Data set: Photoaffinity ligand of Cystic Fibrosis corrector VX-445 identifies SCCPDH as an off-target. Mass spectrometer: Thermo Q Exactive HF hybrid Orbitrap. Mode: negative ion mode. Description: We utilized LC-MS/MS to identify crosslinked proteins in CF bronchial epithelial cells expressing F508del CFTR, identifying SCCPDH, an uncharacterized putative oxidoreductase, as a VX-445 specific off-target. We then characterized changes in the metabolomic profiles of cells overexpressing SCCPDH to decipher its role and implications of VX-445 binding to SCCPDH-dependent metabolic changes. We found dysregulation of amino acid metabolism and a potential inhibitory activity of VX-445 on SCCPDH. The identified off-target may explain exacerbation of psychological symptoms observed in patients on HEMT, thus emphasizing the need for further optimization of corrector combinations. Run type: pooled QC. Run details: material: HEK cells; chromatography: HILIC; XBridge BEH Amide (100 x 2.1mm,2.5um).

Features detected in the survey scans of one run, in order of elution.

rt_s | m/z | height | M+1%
318 | 649.8157 | 3.7e4 | -
318 | 130.9569 | 2.0e5 | -
319 | 130.9628 | 5.7e4 | -
321 | 128.9529 | 9.9e4 | -
322 | 845.6316 | 7.9e4 | -
322 | 971.5744 | 9.4e4 | -
322 | 1013.5549 | 5.8e4 | -
322 | 128.5984 | 4.2e4 | -
322 | 1011.0581 | 3.5e4 | 93
322 | 886.1152 | 7.5e4 | 70
322 | 928.0965 | 5.9e4 | -
323 | 759.6712 | 2.0e5 | -
323 | 928.5941 | 1.7e5 | 51
323 | 213.9241 | 5.4e4 | -
323 | 801.1545 | 5.4e4 | -
323 | 674.7098 | 4.6e4 | -
323 | 969.0778 | 3.7e4 | -
323 | 465.8085 | 1.5e5 | -
323 | 468.8014 | 1.2e5 | -
323 | 676.7085 | 3.4e4 | -
323 | 718.1917 | 3.3e4 | -
323 | 214.9188 | 2.3e5 | -
323 | 758.6719 | 1.7e5 | -
323 | 1011.5560 | 1.4e5 | 73
323 | 719.6911 | 7.9e4 | -
323 | 929.0954 | 5.8e4 | 41
323 | 969.5756 | 1.9e5 | -
323 | 384.8395 | 1.0e5 | -
323 | 972.5729 | 7.2e4 | -
323 | 844.1344 | 7.1e4 | -
323 | 303.3571 | 3.2e4 | -
324 | 552.7637 | 1.2e5 | -
324 | 636.7259 | 1.2e5 | -
324 | 843.1352 | 5.6e4 | -
324 | 675.7090 | 5.0e4 | -
324 | 303.3501 | 4.3e4 | -
324 | 761.1722 | 4.3e4 | 137
324 | 927.0973 | 3.9e4 | -
324 | 970.5746 | 2.4e5 | -
324 | 927.5947 | 2.3e5 | -
324 | 926.5953 | 1.5e5 | -
324 | 760.6704 | 1.4e5 | 41
324 | 1010.5568 | 1.0e5 | -
324 | 300.8779 | 5.5e4 | -
324 | 759.1736 | 5.0e4 | -
324 | 842.6336 | 1.7e5 | -
324 | 804.6499 | 1.2e5 | -
324 | 720.6877 | 1.1e5 | -
324 | 803.6521 | 1.0e5 | -
324 | 888.6116 | 9.9e4 | -
324 | 802.1539 | 7.6e4 | 66
324 | 970.0765 | 5.4e4 | 73
325 | 845.1337 | 5.8e4 | 49
325 | 129.3207 | 4.0e4 | -
325 | 760.1727 | 4.8e4 | -
325 | 1013.0571 | 3.9e4 | -
325 | 844.6323 | 1.8e5 | -
325 | 885.1158 | 4.9e4 | -
325 | 128.9870 | 4.5e4 | -
328 | 112.9848 | 1.8e5 | -
328 | 232.0050 | 1.1e5 | -
329 | 784.6797 | 3.2e4 | -
330 | 700.7178 | 3.7e4 | -
330 | 616.7553 | 4.2e4 | -
330 | 399.9281 | 3.1e4 | -
330 | 289.1020 | 1.1e5 | -
330 | 333.0918 | 4.9e4 | 20
330 | 532.7931 | 5.6e4 | -
331 | 448.8316 | 6.1e4 | -
331 | 152.9857 | 4.4e4 | -
331 | 280.9085 | 5.7e4 | -
332 | 364.8698 | 6.7e4 | -
334 | 167.0205 | 8.6e4 | -
334 | 192.9284 | 3.2e4 | -
334 | 179.0556 | 2.2e5 | 7
334 | 269.0881 | 1.0e5 | 9
335 | 171.9464 | 3.8e4 | -
335 | 128.0346 | 6.8e4 | -
335 | 299.1214 | 3.3e4 | -
335 | 187.1084 | 5.9e4 | -
336 | 105.0188 | 5.5e4 | -
336 | 203.0670 | 8.8e4 | -
336 | 187.0720 | 1.7e5 | 10
336 | 160.0245 | 1.0e5 | -
336 | 385.3219 | 1.0e5 | 16
336 | 275.0888 | 8.0e4 | 11
336 | 555.4840 | 7.1e4 | 27
336 | 198.9915 | 4.0e4 | -
337 | 132.0295 | 1.8e5 | -
337 | 175.0355 | 1.8e5 | 8
337 | 206.1031 | 1.7e5 | -
337 | 173.0086 | 7.7e4 | -
337 | 173.0562 | 7.5e4 | -
337 | 147.0292 | 6.2e4 | -
337 | 473.2454 | 6.1e4 | 28
337 | 259.1301 | 3.8e4 | -
337 | 317.0065 | 3.1e4 | -
337 | 262.0763 | 9.3e4 | 19
337 | 146.0816 | 6.9e4 | -
337 | 235.0038 | 6.6e4 | -
